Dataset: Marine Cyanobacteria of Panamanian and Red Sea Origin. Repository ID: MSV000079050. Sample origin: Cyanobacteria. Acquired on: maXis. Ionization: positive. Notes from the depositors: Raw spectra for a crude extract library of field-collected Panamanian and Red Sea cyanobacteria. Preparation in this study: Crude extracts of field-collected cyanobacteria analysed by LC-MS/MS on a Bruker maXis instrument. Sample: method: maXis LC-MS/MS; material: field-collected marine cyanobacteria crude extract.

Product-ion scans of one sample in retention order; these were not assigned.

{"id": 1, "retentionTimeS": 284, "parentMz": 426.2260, "mz_array": [98.0056,125.0399,129.0719,131.0867,137.0418,140.0524,146.0931,152.0557,157.1046,171.1169,174.9293,183.1151,184.0606,355.1880,358.2196,359.2205,372.2346,373.1968,373.2370,374.2378,390.2453,391.2486,392.2433,407.0498,408.2138,409.0482,410.2046,426.2202], "intensity_array": [0.05,0.05,0.05,0.06,0.05,0.23,0.05,0.06,0.08,0.06,0.06,0.05,0.06,0.05,0.08,0.05,0.76,0.05,0.21,0.09,1.00,0.26,0.14,0.08,0.14,0.12,0.06,0.26]}

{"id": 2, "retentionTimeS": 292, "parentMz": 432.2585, "mz_array": [91.0541,97.0128,98.0068,106.0640,107.0760,111.0295,121.0650,133.0995,135.0784,136.0597,140.0513,143.0853,165.0758,169.1016,190.0648,193.0928,217.1277,249.2679,289.1756,350.6709,351.1665,358.2251,372.2332,388.2246,390.2457,404.2642,418.2798,422.6945], "intensity_array": [0.05,0.09,0.06,0.07,0.06,0.06,0.05,0.05,0.07,0.06,0.08,0.08,0.06,0.16,0.08,0.07,0.07,0.06,0.06,0.13,0.06,0.10,0.60,0.18,1.00,0.08,0.16,0.06]}

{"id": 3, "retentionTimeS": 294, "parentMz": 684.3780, "mz_array": [134.0964,194.0912,292.1638,298.1780,316.1622,317.1646,320.1637,348.1961,350.6720,351.1731,351.6754,363.2010,387.2004,388.2037,397.1849,398.1865,409.2102,505.2795,681.3659,681.8656,682.3638,682.8663,684.3731], "intensity_array": [0.01,0.01,0.01,0.01,0.06,0.01,0.03,0.01,0.04,0.02,0.01,0.01,0.05,0.01,0.03,0.01,0.01,0.01,0.04,0.04,0.02,0.01,1.00]}

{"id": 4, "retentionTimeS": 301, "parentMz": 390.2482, "mz_array": [91.0560,105.0712,106.0658,112.0805,131.0856,132.0801,133.0969,140.0501,141.0568,149.0520,149.0941,152.0582,159.1105,167.0825,178.0657,181.0956,204.9984,206.0010,208.1120,220.1184,342.1905,358.2188,361.2575,370.1676,371.0674,374.2046,388.2315,390.2454], "intensity_array": [0.07,0.10,0.06,0.08,0.08,0.08,0.08,0.11,0.08,0.08,0.07,0.07,0.11,0.10,0.06,0.08,0.10,0.07,0.08,0.06,0.11,0.07,0.08,0.12,0.12,0.09,0.29,1.00]}

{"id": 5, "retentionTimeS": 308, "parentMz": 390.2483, "mz_array": [103.1389,111.0805,121.0992,125.1185,131.0884,138.9557,139.0043,139.0566,140.0532,149.0308,152.0588,153.0589,161.1322,166.0722,179.0758,180.0845,204.9993,232.9967,289.0650,330.2141,339.0649,358.2156,371.1206,372.1564,374.2179,388.1945,388.2379,390.2448], "intensity_array": [0.06,0.06,0.08,0.07,0.06,0.11,0.06,0.05,0.24,0.06,0.06,0.05,0.05,0.06,0.05,0.10,0.07,0.05,0.06,0.09,0.06,0.09,0.05,0.05,0.09,0.06,0.06,1.00]}

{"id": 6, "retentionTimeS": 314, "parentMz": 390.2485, "mz_array": [105.0693,112.0175,129.0713,131.0677,134.0946,139.1622,140.0525,145.1005,149.0228,152.0510,166.0725,180.0810,181.0957,203.1022,203.1293,235.1370,254.1966,289.0657,291.0770,330.2234,335.1472,347.2393,358.2216,370.1649,371.0513,374.2109,388.2310,390.2457], "intensity_array": [0.05,0.06,0.04,0.04,0.04,0.04,0.23,0.08,0.09,0.06,0.04,0.03,0.04,0.03,0.04,0.04,0.04,0.05,0.03,0.03,0.04,0.04,0.07,0.05,0.04,0.09,0.12,1.00]}

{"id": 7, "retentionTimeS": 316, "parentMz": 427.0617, "mz_array": [98.0023,105.0340,118.1485,123.0440,125.0341,140.0518,141.0117,141.0595,148.0700,151.0340,157.0802,173.0997,183.0599,209.0770,210.0731,242.9851,250.9800,252.9689,270.0101,367.1364,395.1523,407.0563,409.0443,410.0589,411.0439,425.0591,425.1931,427.0598], "intensity_array": [0.06,0.14,0.08,0.07,0.08,1.00,0.06,0.09,0.08,0.06,0.13,0.10,0.06,0.12,0.07,0.06,0.10,0.06,0.05,0.08,0.05,0.45,0.17,0.16,0.12,0.17,0.15,0.36]}

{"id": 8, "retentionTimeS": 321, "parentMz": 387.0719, "mz_array": [106.1028,110.9573,125.0318,133.0671,136.9548,137.9585,138.9530,139.0301,140.0523,141.0576,142.0545,151.0213,167.0257,169.0996,203.0023,204.0038,204.9976,206.0076,230.1141,230.9982,232.9881,248.0205,291.0638,370.1652,385.2175,387.0680], "intensity_array": [0.08,0.08,0.07,0.08,0.18,0.07,0.35,0.11,1.00,0.07,0.05,0.06,0.06,0.06,0.37,0.08,0.43,0.08,0.09,0.20,0.16,0.09,0.11,0.13,0.07,0.49]}

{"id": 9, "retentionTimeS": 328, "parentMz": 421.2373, "mz_array": [67.9829,120.0833,127.0053,140.0526,153.0618,154.0550,166.0669,178.0718,180.0874,193.0925,194.0647,194.0988,195.1030,197.0938,204.0834,205.1309,223.0548,223.1017,224.1098,225.1118,240.1047,241.1105,301.8101,331.1972,405.0314,407.0461,418.2775,419.2398], "intensity_array": [0.05,0.06,0.05,0.08,0.09,0.05,0.20,0.06,0.08,0.05,0.08,0.14,0.15,0.06,0.06,0.09,0.05,0.08,1.00,0.07,0.56,0.09,0.05,0.09,0.09,0.10,0.07,0.06]}

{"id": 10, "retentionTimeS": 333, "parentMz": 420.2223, "mz_array": [93.0722,95.0396,105.0667,120.0819,149.1854,150.0777,166.0710,173.1155,180.0826,194.1018,195.1059,199.1137,210.1598,222.1083,224.1096,225.1121,226.1199,240.1070,248.0665,260.1732,282.1201,295.1992,349.1882,358.2021,371.7120,387.2038,418.2787,418.3304], "intensity_array": [0.05,0.05,0.07,0.05,0.06,0.12,0.10,0.06,0.06,0.08,0.10,0.05,0.06,0.05,1.00,0.17,0.06,0.34,0.07,0.05,0.08,0.06,0.06,0.06,0.05,0.06,0.06,0.06]}

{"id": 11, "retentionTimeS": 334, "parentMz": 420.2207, "mz_array": [97.0106,113.0455,126.0384,134.0975,140.0509,146.0275,150.0592,150.0792,166.0676,194.0697,194.1007,217.1944,220.0693,222.0950,224.1118,225.1143,226.1057,240.1047,241.1022,250.1237,310.1190,313.2041,376.2324,376.6519,402.2124,403.2055,418.2624,418.3264], "intensity_array": [0.10,0.05,0.06,0.06,0.15,0.06,0.05,0.05,0.22,0.05,0.10,0.05,0.04,0.05,1.00,0.09,0.05,0.39,0.10,0.08,0.05,0.04,0.10,0.07,0.11,0.05,0.10,0.07]}

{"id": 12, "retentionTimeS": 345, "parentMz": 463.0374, "mz_array": [64.0630,98.0064,117.0102,122.9778,125.0311,140.0525,141.0554,142.0477,170.9531,237.1010,250.0389,353.1214,355.2011,389.0837,391.0703,411.0930,418.2735,425.0582,426.0699,427.0591,428.0557,429.0555,430.7959,451.2049,461.0380,463.0348], "intensity_array": [0.04,0.08,0.09,0.07,0.05,1.00,0.15,0.10,0.05,0.06,0.04,0.05,0.06,0.07,0.04,0.05,0.05,0.11,0.07,0.15,0.08,0.14,0.05,0.04,0.24,0.46]}

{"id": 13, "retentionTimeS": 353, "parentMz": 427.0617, "mz_array": [98.0060,113.0125,115.0330,115.0568,125.0292,126.0326,134.0927,140.0524,141.0564,142.0478,151.0301,157.0816,158.0341,173.0389,177.1239,209.0115,211.0106,219.0959,270.0042,283.1676,407.0493,408.0570,409.0476,410.0474,411.0432,412.0459,413.0324,427.0590], "intensity_array": [0.07,0.04,0.06,0.05,0.07,0.10,0.04,1.00,0.19,0.05,0.05,0.05,0.05,0.06,0.06,0.07,0.05,0.04,0.10,0.05,0.25,0.06,0.24,0.07,0.12,0.04,0.05,0.12]}

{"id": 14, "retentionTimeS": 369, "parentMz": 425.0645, "mz_array": [98.0059,106.0763,121.0995,122.9767,123.0435,124.9737,132.9959,134.0960,140.0519,141.0531,157.0777,197.0389,209.0118,214.0758,219.0961,233.0144,237.1066,268.0052,279.1037,325.2539,382.1019,407.0525,408.0522,409.0439,410.0589,422.1597,423.3679,425.0593], "intensity_array": [0.16,0.07,0.07,0.12,0.07,0.07,0.08,0.07,1.00,0.23,0.13,0.08,0.17,0.09,0.11,0.21,0.16,0.15,0.07,0.08,0.09,0.34,0.10,0.26,0.10,0.07,0.07,1.00]}

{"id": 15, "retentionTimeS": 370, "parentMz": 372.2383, "mz_array": [96.0829,114.0336,119.0876,125.0229,126.0367,129.0674,130.0775,131.0860,133.0981,140.0500,143.0874,148.1146,152.0543,155.0631,157.1003,159.1170,166.0697,169.1007,173.1338,217.0132,219.0336,225.1638,316.1823,331.1828,340.2087,341.2115,342.2076,372.2347], "intensity_array": [0.07,0.05,0.06,0.05,0.07,0.07,0.06,0.09,0.06,0.07,0.08,0.06,0.05,0.08,0.05,0.10,0.07,0.07,0.06,0.05,0.08,0.06,0.06,0.05,1.00,0.24,0.10,0.40]}

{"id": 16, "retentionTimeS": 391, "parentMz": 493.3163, "mz_array": [123.0561,133.0993,171.0632,243.1167,326.2181,459.3697,493.3147], "intensity_array": [0.06,0.06,0.09,0.05,0.07,0.07,1.00]}

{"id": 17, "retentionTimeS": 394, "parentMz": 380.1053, "mz_array": [106.0783,118.0753,119.0836,134.0348,140.0512,141.0565,143.0283,143.0524,145.0233,147.0813,155.0624,157.0557,165.0503,171.1405,183.0573,193.0486,221.0311,222.0342,223.0258,224.0286,287.1400,314.1407,345.2253,377.1028,377.2530,378.1083,378.2516,380.1043], "intensity_array": [0.05,0.05,0.18,0.06,0.05,0.09,0.05,0.09,0.05,0.11,0.09,0.06,0.08,0.05,0.06,0.06,0.37,0.20,0.31,0.08,0.07,0.06,0.06,0.08,1.00,0.11,0.21,0.06]}

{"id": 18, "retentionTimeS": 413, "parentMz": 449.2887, "mz_array": [140.0578,168.0454,171.0591,189.0561,194.0639,215.0890,268.0926,333.1840,337.1635,354.1906,372.1904,386.2146,404.2256,405.1830,406.2623,407.0474,411.0833,446.3846,447.3838,449.2874], "intensity_array": [0.06,0.10,0.06,0.05,0.07,0.05,0.04,0.06,0.07,0.07,0.11,0.08,0.08,0.04,0.07,0.08,0.05,0.05,0.04,1.00]}

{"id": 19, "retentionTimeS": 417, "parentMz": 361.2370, "mz_array": [179.1013,328.2004,341.2336,359.2275,361.2345], "intensity_array": [0.06,0.06,0.05,0.05,1.00]}

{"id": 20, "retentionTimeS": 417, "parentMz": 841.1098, "mz_array": [263.1220,285.1023,286.1019,395.0724,396.0732,397.0695,398.0748,399.0681,431.0478,432.0512,433.0456,434.0460,435.0416], "intensity_array": [0.07,0.19,0.06,0.49,0.11,0.35,0.05,0.09,0.76,0.20,1.00,0.12,0.36]}

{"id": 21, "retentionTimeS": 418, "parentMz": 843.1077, "mz_array": [263.1211,285.1034,286.1086,395.0715,396.0721,397.0705,398.0705,399.0653,431.0497,432.0531,433.0467,434.0480,435.0428,436.0439,437.0427,843.1039], "intensity_array": [0.08,0.27,0.06,0.51,0.20,0.49,0.15,0.13,0.92,0.24,1.00,0.24,0.45,0.11,0.07,0.05]}

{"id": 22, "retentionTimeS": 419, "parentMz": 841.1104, "mz_array": [285.1027,395.0711,396.0739,397.0703,398.0720,399.0693,431.0487,432.0503,433.0464,434.0486,435.0410], "intensity_array": [0.15,0.43,0.08,0.38,0.06,0.04,0.85,0.16,1.00,0.14,0.28]}

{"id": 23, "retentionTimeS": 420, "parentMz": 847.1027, "mz_array": [245.9229,263.1208,285.1058,286.1072,287.0989,359.0917,395.0730,396.0770,397.0702,397.1213,398.0719,399.0666,400.0691,431.0480,432.0476,433.0469,434.0467,435.0447,435.1089,436.0486,437.0393,807.9982,845.1096], "intensity_array": [0.04,0.06,0.22,0.06,0.05,0.05,0.24,0.11,0.63,0.05,0.17,0.21,0.09,0.28,0.14,1.00,0.50,0.86,0.06,0.30,0.14,0.04,0.05]}

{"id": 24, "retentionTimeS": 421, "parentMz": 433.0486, "mz_array": [100.1129,123.0672,131.0879,140.0526,141.0558,142.0446,199.1533,263.1231,277.1006,285.1042,314.3841,316.2084,321.0788,323.0782,346.2035,359.0808,395.0735,396.0743,397.0685,398.0699,399.0669,400.0698,431.0504,431.2766,433.0461], "intensity_array": [0.04,0.06,0.05,0.25,0.05,0.03,0.05,0.05,0.03,0.09,0.05,0.03,0.04,0.04,0.05,0.04,0.53,0.12,0.35,0.11,0.10,0.04,0.57,0.03,1.00]}

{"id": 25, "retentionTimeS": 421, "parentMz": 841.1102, "mz_array": [263.1213,285.1046,286.1073,395.0714,396.0784,397.0699,398.0690,431.0493,432.0510,433.0466,434.0482,435.0420], "intensity_array": [0.09,0.20,0.04,0.51,0.09,0.32,0.04,0.98,0.18,1.00,0.17,0.28]}

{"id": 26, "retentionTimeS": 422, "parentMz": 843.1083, "mz_array": [263.1210,285.1029,286.1053,395.0722,396.0764,397.0695,398.0719,399.0653,431.0492,432.0513,433.0466,434.0484,435.0428,436.0460,437.0409], "intensity_array": [0.08,0.26,0.08,0.62,0.15,0.42,0.08,0.09,0.71,0.19,1.00,0.21,0.38,0.06,0.04]}

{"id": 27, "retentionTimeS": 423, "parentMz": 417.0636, "mz_array": [104.9893,117.0684,124.9723,126.9703,140.0534,142.0458,145.0638,146.0688,150.9876,152.9866,153.0443,154.0490,155.0444,156.0464,162.9872,183.0384,184.0427,191.0196,193.0170,221.0126,256.9883,257.9923,258.9857,259.9915,370.2158,414.0641,415.0572,417.0586], "intensity_array": [0.09,0.07,0.14,0.12,0.30,0.14,0.11,0.07,0.07,0.13,0.10,0.08,0.42,0.08,0.10,0.31,0.11,0.09,0.25,0.11,0.70,0.42,1.00,0.13,0.07,0.66,0.85,0.09]}

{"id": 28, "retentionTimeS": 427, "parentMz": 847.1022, "mz_array": [263.1185,285.1025,286.1042,395.0707,396.0723,397.0674,398.0742,399.0685,400.0715,431.0486,432.0492,433.0470,434.0479,435.0416,436.0429,437.0388,438.0418], "intensity_array": [0.05,0.27,0.05,0.28,0.07,0.52,0.12,0.18,0.07,0.26,0.13,1.00,0.32,0.87,0.25,0.22,0.04]}

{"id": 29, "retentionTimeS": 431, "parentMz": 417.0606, "mz_array": [117.0694,118.0727,124.9733,126.9701,140.0509,141.0538,142.0484,145.0641,146.0696,147.0746,150.9867,153.0444,155.0437,156.0472,164.9830,165.0265,183.0373,184.0426,191.0201,193.0161,255.9930,256.9888,257.9919,258.9862,259.9888,414.0632,415.0576,417.0591], "intensity_array": [0.18,0.08,0.14,0.13,0.18,0.07,0.13,0.12,0.10,0.07,0.07,0.13,0.48,0.16,0.06,0.07,0.14,0.13,0.18,0.13,0.10,0.85,0.40,1.00,0.14,0.52,0.97,0.09]}

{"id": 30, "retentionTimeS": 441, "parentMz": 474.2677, "mz_array": [140.0509,174.0809,188.1017,203.1568,246.0158,282.1816,286.1763,350.2476,380.2550,395.0710,397.0695,398.0744,403.8544,431.0464,433.0413,434.0518,435.0428,436.0488,449.2326,474.2634], "intensity_array": [0.11,0.04,0.05,0.04,0.05,0.08,0.04,0.08,0.04,0.06,0.03,0.03,0.05,0.12,0.35,0.12,0.05,0.03,0.04,1.00]}
